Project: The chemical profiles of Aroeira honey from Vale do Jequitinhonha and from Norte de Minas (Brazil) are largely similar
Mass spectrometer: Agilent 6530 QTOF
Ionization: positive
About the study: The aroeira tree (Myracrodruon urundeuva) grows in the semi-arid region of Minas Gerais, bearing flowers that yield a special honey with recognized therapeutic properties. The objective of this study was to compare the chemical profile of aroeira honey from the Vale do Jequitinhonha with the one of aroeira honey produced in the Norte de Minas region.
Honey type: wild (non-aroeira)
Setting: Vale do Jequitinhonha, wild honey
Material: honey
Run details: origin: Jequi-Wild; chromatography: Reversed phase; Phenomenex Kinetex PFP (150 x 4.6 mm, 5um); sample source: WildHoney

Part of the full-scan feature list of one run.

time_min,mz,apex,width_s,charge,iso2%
1.18,124.039,1.7e3,3,-,-
1.19,250.089,1.8e3,6,-,-
1.20,244.941,1.5e3,7,-,-
1.20,441.798,1.2e3,4,-,-
1.21,127.040,2.2e3,5,-,-
1.21,338.344,1.0e3,9,-,-
1.21,371.317,1.3e3,9,-,-
1.21,106.973,1.2e3,4,-,-
1.21,160.114,9.4e2,4,-,-
1.22,419.315,1.8e3,25,-,-
1.22,338.340,1.3e3,14,-,-
1.22,309.123,1.2e3,18,-,-
1.23,234.145,1.2e3,5,-,-
1.23,123.116,1.1e3,10,-,-
1.24,232.132,2.7e3,8,-,-
1.24,115.930,9.9e2,8,-,-
1.24,136.062,9.8e2,6,-,-
1.24,101.059,9.8e2,8,-,-
1.25,122.968,1.6e3,8,-,-
1.26,122.097,3.1e3,3,-,-
1.26,279.160,2.9e3,28,-,-
1.26,113.059,1.2e3,8,-,-
1.26,109.102,1.7e3,16,-,-
1.26,213.184,1.3e3,2,-,-
1.26,329.173,1.3e3,6,-,-
1.26,111.045,1.2e3,9,-,-
1.26,141.957,1.1e3,7,-,-
1.26,107.085,1.0e3,8,-,-
1.27,273.185,1.6e3,14,-,-
1.28,311.139,1.1e3,24,-,-
1.28,133.065,1.0e3,19,-,-
1.28,218.931,1.0e3,7,-,-
1.28,116.930,9.5e2,12,-,-
1.29,382.148,1.9e3,57,-,-
1.29,105.033,1.7e3,9,-,-
1.29,129.055,1.5e3,11,-,-
1.29,151.027,1.0e3,13,-,-
1.31,445.795,1.1e3,6,-,-
1.31,243.941,1.0e3,12,-,-
1.32,150.111,1.2e3,7,-,-
1.33,114.066,1.6e3,27,-,-
1.34,371.314,1.5e3,9,-,-
1.34,157.008,9.6e2,10,-,-
1.35,122.969,1.4e3,3,-,-
1.37,179.070,1.8e3,10,-,-
1.37,158.002,2.6e3,3,-,-
1.37,527.392,2.3e3,2,-,-
1.37,102.013,1.2e3,4,-,-
1.37,513.378,1.0e3,4,-,-
1.37,144.101,1.0e3,8,-,-
1.37,271.205,1.0e3,12,-,-
1.37,223.063,1.0e3,11,-,-
1.37,179.989,1.0e3,2,-,-
1.38,161.060,3.2e3,24,-,-
1.38,122.097,2.6e3,4,-,-
1.38,329.171,1.2e3,16,-,-
1.38,127.074,1.0e3,19,-,-
1.39,315.154,1.1e3,10,-,-
1.39,311.142,1.0e3,4,-,-
1.39,161.096,9.8e2,18,-,-
1.40,104.009,1.9e3,59,-,-
1.41,133.103,1.1e3,4,-,-
1.41,255.269,1.0e3,3,-,-
1.42,110.071,1.9e3,59,-,-
1.42,392.288,1.4e3,33,-,-
1.42,167.034,2.3e3,26,-,-
1.42,236.150,9.6e2,4,-,-
1.42,220.923,9.4e2,27,-,-
1.43,152.980,1.6e3,16,-,-
1.44,193.929,1.4e3,7,-,-
1.44,331.321,1.2e3,8,-,-
1.45,234.906,1.4e3,7,-,-
1.45,297.240,1.3e3,17,-,-
1.47,124.038,9.7e2,3,-,-
1.48,118.086,2.4e3,55,-,-
1.48,234.148,1.7e3,16,-,-
1.48,172.933,9.5e2,4,-,-
1.48,309.125,1.1e3,8,-,-
1.50,271.205,1.1e3,8,-,-
1.51,353.303,1.3e3,27,-,-
1.51,125.928,1.1e3,5,-,-
1.51,124.041,1.0e3,11,-,-
1.51,315.157,9.5e2,12,-,-
1.52,122.097,2.5e3,3,-,-
1.53,168.950,1.0e3,12,-,-
1.53,188.878,9.7e2,3,-,-
1.53,154.974,9.7e2,13,-,-
1.53,198.933,1.5e3,9,-,-
1.53,243.942,1.1e3,6,-,-
1.54,165.903,1.1e3,5,-,-
1.55,122.967,2.3e3,48,-,-
1.55,250.086,1.4e3,13,-,-
1.56,140.954,2.5e3,8,-,-
1.57,110.975,1.2e3,27,-,-
1.57,105.035,9.8e2,3,-,-
1.58,109.029,1.7e3,5,-,-
1.59,203.053,2.9e3,55,-,-
1.62,234.905,1.0e3,8,-,-
1.62,136.062,1.0e3,12,-,-
1.63,105.033,1.2e3,4,-,-
